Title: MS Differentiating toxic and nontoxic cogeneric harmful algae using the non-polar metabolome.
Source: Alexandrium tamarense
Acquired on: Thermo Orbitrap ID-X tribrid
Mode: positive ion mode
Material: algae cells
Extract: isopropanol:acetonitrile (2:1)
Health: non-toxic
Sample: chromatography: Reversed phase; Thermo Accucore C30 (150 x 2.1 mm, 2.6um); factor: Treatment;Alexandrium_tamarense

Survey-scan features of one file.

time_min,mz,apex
6.67,1098.755,4.3e5
6.67,999.748,4.2e5
6.67,818.630,3.8e5
6.68,1099.709,2.7e6
6.68,956.734,2.5e6
6.68,1000.760,1.4e6
6.68,988.797,7.4e5
6.68,942.739,6.7e5
6.68,1024.760,6.7e5
6.68,1070.823,4.4e5
6.68,878.745,4.1e5
6.69,1120.769,2.3e6
6.69,934.692,2.1e6
6.69,898.714,2.0e6
6.69,976.739,2.0e6
6.69,974.781,1.5e6
6.69,872.698,1.0e6
6.69,874.714,9.9e5
6.69,990.755,9.6e5
6.69,928.702,8.0e5
6.69,918.660,5.2e5
6.69,1122.695,5.1e5
6.69,814.619,4.7e5
6.69,938.724,4.5e5
6.69,933.672,4.3e5
6.69,834.719,3.8e5
6.70,894.661,2.9e6
6.70,966.755,2.6e6
6.70,856.645,2.5e6
6.70,948.729,2.0e6
6.70,806.687,2.0e6
6.70,954.718,1.6e6
6.70,888.620,1.1e6
6.70,911.617,8.6e5
6.70,998.745,5.8e5
6.70,602.572,5.0e5
6.70,1122.938,4.4e5
6.70,660.614,4.0e5
6.70,1024.796,3.9e5
6.71,995.726,3.9e5
6.72,806.630,1.4e6
6.72,1777.356,1.2e6
6.72,782.645,1.2e6
6.72,974.673,4.5e5
6.73,1289.864,1.9e6
6.73,1779.363,1.1e6
6.73,1824.450,1.0e6
6.73,1272.838,9.1e5
6.73,1138.834,7.8e5
6.73,1099.858,5.5e5
6.73,1802.359,4.6e5
6.73,638.656,4.2e5
6.73,1192.881,3.8e5
6.74,694.719,2.2e6
6.74,1047.818,9.4e5
6.74,920.620,3.9e5
6.75,680.703,2.2e6
6.75,1022.754,8.0e5
6.75,783.648,6.7e5
6.76,936.786,2.6e6
6.76,892.724,2.1e6
6.76,950.802,1.5e6
6.76,1118.786,1.5e6
6.76,1382.928,1.5e6
6.76,962.802,1.4e6
6.76,1778.359,1.4e6
6.76,1150.885,1.1e6
6.76,876.672,1.1e6
6.76,976.817,9.3e5
6.76,1761.402,8.1e5
6.76,1218.860,7.7e5
6.76,1006.749,7.0e5
6.76,1780.365,6.1e5
6.76,1002.698,6.0e5
6.76,1747.288,8.4e5
6.76,858.717,6.0e5
6.76,925.711,5.2e5
6.77,870.661,2.0e6
6.77,938.723,7.9e5
6.77,874.750,7.4e5
6.77,1119.832,5.4e5
6.77,924.707,4.3e5
6.78,900.729,3.1e6
6.78,880.703,2.0e6
6.78,1797.303,1.7e6
6.78,804.672,1.5e6
6.78,714.603,1.1e6
6.78,173.448,9.4e5
6.78,950.781,8.9e5
6.78,1803.263,7.4e5
6.78,879.691,6.6e5
6.78,975.748,6.3e5
6.78,1332.913,5.0e5
6.78,828.671,3.9e5
6.79,918.740,3.8e6
6.79,1847.318,2.2e6
6.79,978.755,2.2e6
6.79,856.703,2.1e6
6.79,740.640,8.7e5
6.79,1852.274,8.2e5
6.79,846.293,7.7e5
6.79,913.632,7.0e5
6.79,844.645,5.4e5
6.79,905.684,4.6e5
6.80,858.661,2.8e6
6.80,959.687,2.8e6
6.80,915.748,2.4e6
6.80,988.818,2.2e6
6.80,508.545,1.7e6
6.80,1028.849,1.7e6
6.80,988.739,1.6e6
6.80,992.770,1.4e6
6.80,854.687,1.2e6
6.80,1061.834,9.4e5
6.80,1192.932,9.4e5
6.80,509.549,9.3e5
6.80,897.680,9.1e5
6.80,173.449,9.0e5
6.80,595.650,8.8e5
6.80,974.723,8.0e5
6.80,953.605,6.8e5
6.80,977.800,6.4e5
6.80,976.797,6.3e5
6.80,924.766,6.1e5
6.80,1118.829,5.6e5
6.80,1824.322,5.2e5
6.80,776.640,4.7e5
6.80,1247.852,4.6e5
6.80,647.459,4.1e5
6.80,970.807,4.0e5
6.80,965.764,4.0e5
6.81,1014.833,2.3e6
6.81,930.719,1.9e6
6.81,848.698,8.7e5
6.81,974.744,8.4e5
6.81,925.733,8.3e5
6.81,1098.854,7.4e5
6.81,1000.796,6.5e5
6.81,976.760,5.3e5
6.81,940.796,3.9e5
6.81,964.760,3.9e5
6.81,946.692,3.8e5
6.82,847.646,2.5e6
6.82,926.745,1.1e6
6.82,926.781,7.3e5
6.82,917.725,7.2e5
6.82,877.733,5.1e5
6.82,680.480,4.5e5
6.82,1232.964,4.2e5
6.82,875.718,3.9e5
6.83,1149.758,2.1e6
6.83,1170.818,1.9e6
6.83,1078.865,1.6e6
6.83,917.579,1.5e6
6.83,955.700,1.1e6
6.83,1020.823,6.8e5
6.83,978.776,6.5e5
6.83,1006.807,5.9e5
6.83,1535.174,4.9e5
6.83,765.578,4.1e5
6.84,1064.849,2.7e6
6.84,958.749,1.4e6
6.84,908.734,1.3e6
6.84,1211.110,1.0e6
6.84,579.535,9.9e5
6.84,1008.766,5.3e5
6.84,1014.812,4.2e5
6.84,1034.839,3.9e5
6.85,624.677,3.1e6
6.85,1216.065,2.8e6
6.85,619.527,2.8e6
6.85,1007.289,1.8e6
6.85,911.687,1.6e6
6.85,832.703,8.4e5
6.85,750.559,8.2e5
6.85,1005.716,7.4e5
6.85,860.733,7.2e5
6.85,1486.171,6.5e5
6.85,1049.726,6.1e5
6.85,1219.366,5.2e5
6.85,808.703,4.4e5
6.85,990.812,4.1e5
6.86,1070.787,2.1e6
6.86,638.692,2.0e6
6.86,940.739,1.3e6
6.86,896.677,1.1e6
6.86,764.575,6.9e5
6.86,910.749,6.0e5
6.86,1176.902,5.5e5
6.86,905.606,4.9e5
6.86,926.724,4.8e5
6.86,766.656,4.5e5
6.86,1005.832,4.4e5
6.86,558.546,4.4e5
6.86,800.604,3.8e5
6.87,872.677,1.2e6
6.87,1536.184,5.0e5
6.87,1369.870,4.9e5
6.87,1070.839,4.8e5
6.87,1122.785,3.2e6
6.87,1308.913,1.7e6
6.87,1851.350,1.4e6
6.87,819.822,1.2e6
6.87,1801.334,1.2e6
6.87,1196.834,1.1e6
6.87,1026.776,8.3e5
6.87,955.621,6.3e5
6.87,991.816,4.6e5
6.87,872.734,4.4e5
6.88,371.316,1.7e6
6.88,990.755,1.5e6
6.88,1146.818,1.2e6
6.88,976.739,6.8e5
6.88,855.669,4.3e5
6.89,882.719,3.0e6
6.89,850.713,2.8e6
6.89,1749.303,1.9e6
6.89,1096.802,1.3e6
6.89,946.692,1.0e6
6.89,876.729,1.0e6
6.89,1754.259,9.3e5
6.89,830.687,9.0e5
6.89,1022.754,8.9e5
6.89,846.661,8.2e5
6.89,966.812,6.5e5
6.89,1856.306,6.0e5
6.89,1699.288,5.5e5
6.89,1062.797,4.5e5
6.89,874.691,4.3e5
6.90,984.765,3.7e6
6.90,820.646,1.8e6
6.90,1647.256,1.2e6
6.90,952.760,1.1e6
6.90,859.722,9.5e5
6.90,1653.216,6.9e5
6.90,563.587,5.7e5
6.90,900.765,5.3e5
6.91,1002.812,2.0e6
6.91,908.734,1.7e6
6.91,952.796,1.2e6
6.91,928.740,9.3e5
6.91,808.645,7.2e5
6.91,928.652,7.1e5
6.91,1166.865,6.1e5
6.91,806.687,5.7e5
6.91,954.718,5.6e5
6.91,943.758,5.4e5
6.91,876.766,4.3e5
6.91,1332.889,4.3e5
6.91,879.748,4.1e5
6.91,1413.079,4.1e5
6.91,1054.844,4.0e5
6.92,960.765,8.4e5
6.92,863.616,8.3e5
6.92,413.266,5.4e5
6.92,890.690,4.9e5
6.94,938.692,7.8e5
6.94,921.312,4.4e5
6.94,920.312,4.3e5
6.94,865.691,3.8e5
6.95,889.632,3.6e6
6.95,834.718,3.5e6
6.95,1178.917,2.0e6
6.95,900.729,1.9e6
6.95,1192.881,1.4e6
6.95,1016.828,1.3e6
6.95,839.674,1.3e6
6.95,915.648,9.9e5
6.95,989.721,9.4e5
6.95,744.593,9.3e5
6.95,980.770,8.8e5
6.95,694.719,7.7e5
6.95,1010.781,7.6e5
6.95,607.614,6.7e5
6.95,987.705,5.6e5
6.95,780.651,3.9e5
6.96,954.755,3.4e6
6.96,968.770,2.5e6
6.96,780.629,2.1e6
6.96,898.692,1.8e6
6.96,889.702,1.3e6
6.96,860.734,1.2e6
6.96,1075.850,8.9e5
6.96,886.748,6.8e5
6.96,994.786,6.8e5
6.96,1293.385,4.4e5
6.96,361.222,4.3e5
6.96,1589.108,4.0e5
6.97,982.750,3.0e6
6.97,965.663,1.6e6
6.97,1030.786,1.4e6
6.97,872.677,1.3e6
6.97,1044.802,1.3e6
6.97,1052.828,1.2e6
6.97,946.771,1.0e6
6.97,972.708,9.6e5
6.97,1066.843,8.8e5
6.97,553.441,7.0e5
6.97,1016.849,4.7e5
6.97,552.433,4.4e5
6.97,1030.865,4.2e5
6.97,1082.328,3.8e5
6.98,1081.308,2.6e6
6.98,964.739,1.9e6
6.98,948.708,1.9e6
6.98,926.745,1.4e6
6.98,785.649,4.1e5
6.98,1753.335,4.1e5
6.98,978.833,3.0e6
6.98,990.833,2.9e6
6.98,1004.849,1.6e6
6.98,747.608,1.4e6
6.98,1652.291,1.2e6
6.98,922.761,8.0e5
6.98,1651.288,6.8e5
6.98,876.708,6.7e5
6.98,1313.048,6.5e5
6.98,1095.324,5.6e5
6.99,822.661,2.0e6
6.99,952.760,1.4e6
6.99,930.755,1.2e6
6.99,886.748,9.9e5
6.99,890.724,8.2e5
6.99,1656.243,7.6e5
6.99,1218.948,6.5e5
6.99,917.579,5.3e5
6.99,855.590,4.3e5
7.00,1089.865,7.3e5
7.00,852.729,5.2e5
7.00,656.583,4.3e5
7.01,1068.821,3.4e6
7.01,1573.967,1.5e6
7.01,992.791,1.4e6
7.01,889.690,6.6e5
7.01,892.703,5.3e5
7.01,750.582,4.2e5
7.01,957.716,4.2e5
7.01,915.706,4.2e5
7.02,832.703,3.6e6
7.02,941.663,3.4e6
7.02,796.682,3.3e6
7.02,712.588,2.6e6
7.02,902.781,2.1e6
7.02,910.750,2.0e6
7.02,965.742,1.6e6
7.02,916.797,9.5e5
7.02,846.661,9.4e5
7.02,942.755,8.6e5
7.02,863.616,5.2e5
7.02,1077.758,5.1e5
7.02,740.619,4.7e5
7.02,1085.847,4.3e5
7.02,768.651,4.0e5
7.03,891.648,3.1e6
7.03,1020.802,2.7e6
7.03,858.719,1.3e6
7.03,996.802,1.1e6
7.03,917.663,1.0e6
7.03,928.739,8.1e5
7.03,808.703,7.8e5
7.03,695.561,7.2e5
7.03,1334.905,7.0e5
7.03,815.676,5.3e5
7.03,837.658,5.2e5
7.03,904.760,5.0e5
7.04,970.786,3.3e6
7.04,982.786,1.6e6
7.04,954.776,9.0e5
7.04,928.797,5.6e5
7.04,1806.370,4.8e5
7.05,1056.802,3.4e6
7.05,924.708,3.1e6
7.05,1158.818,1.1e6
7.05,1005.831,6.7e5
7.05,1398.937,6.5e5
7.05,978.812,5.2e5
7.05,902.551,4.5e5
7.06,884.734,2.7e6
7.06,934.750,2.6e6
7.06,1032.802,2.6e6
7.06,991.679,2.3e6
7.06,697.718,1.9e6
7.06,1606.153,1.9e6
7.06,1046.817,1.7e6
7.06,1070.817,1.6e6
7.06,990.755,1.5e6
7.06,1015.758,1.2e6
7.06,952.797,1.1e6
7.06,990.737,9.4e5
7.06,711.734,9.0e5
7.06,918.719,7.6e5
7.06,860.734,7.4e5
7.06,966.812,7.3e5
7.06,918.667,6.1e5
7.06,882.698,5.7e5
7.06,995.331,4.6e5
7.06,1179.001,4.1e5
7.07,967.679,2.1e6
7.07,954.812,8.7e5
7.07,784.645,8.6e5
